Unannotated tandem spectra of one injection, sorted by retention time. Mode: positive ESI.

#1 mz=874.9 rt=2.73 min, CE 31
664.1:39%;
720.7:19%;
793.5:57%;
817.2:13%;
823.3:100%;
830.2:17%;
836.7:31%;
853.2:23%;
862.9:45%;
863.8:25%

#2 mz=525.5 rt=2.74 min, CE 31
217.1:17%;
245.1:28%;
319.2:7%;
476.6:17%;
483.8:100%;
484.7:9%;
502.5:8%;
511.7:89%;
514.8:34%;
515.7:18%

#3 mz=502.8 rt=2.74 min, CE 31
177.1:31%;
205.1:32%;
333.1:19%;
443.0:4%;
447.5:100%;
449.3:4%;
451.8:100%;
483.9:8%;
488.4:4%;
494.2:14%

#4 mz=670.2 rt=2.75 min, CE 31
333.1:13%;
536.0:16%;
559.3:37%;
590.2:42%;
596.0:100%;
596.7:75%;
601.8:25%;
624.2:17%;
658.4:32%;
661.1:12%

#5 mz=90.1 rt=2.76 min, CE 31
56.9:4%;
59.9:6%;
61.5:74%;
62.1:71%;
72.1:100%;
73.2:3%

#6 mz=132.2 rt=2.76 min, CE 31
86.1:100%

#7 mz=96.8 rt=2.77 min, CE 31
55.2:37%;
67.2:6%;
68.1:10%;
69.1:93%;
79.1:100%;
80.0:21%

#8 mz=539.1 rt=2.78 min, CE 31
377.2:100%

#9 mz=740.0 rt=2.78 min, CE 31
235.2:21%;
263.1:26%;
569.4:26%;
644.7:100%;
645.6:18%;
669.8:36%;
674.0:43%;
674.6:81%;
681.6:40%;
687.3:20%

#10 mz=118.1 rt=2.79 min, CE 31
72.2:100%

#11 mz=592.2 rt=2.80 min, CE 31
235.2:25%;
263.1:27%;
426.0:12%;
448.6:12%;
449.3:12%;
483.9:100%;
511.2:11%;
511.8:18%;
512.8:19%;
566.9:15%

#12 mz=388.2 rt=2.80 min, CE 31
371.2:100%

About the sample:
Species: Rattus norvegicus
Instrument: Thermo Q Exactive Orbitrap
Run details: material: brain tissue; method: positive mode, reversed phase C18-PFP; chromatography: Reversed phase; ACE Excel 2 C18-PFP (100 x 2.1mm, 2um)
Dataset: Cocaine administration and withdrawal
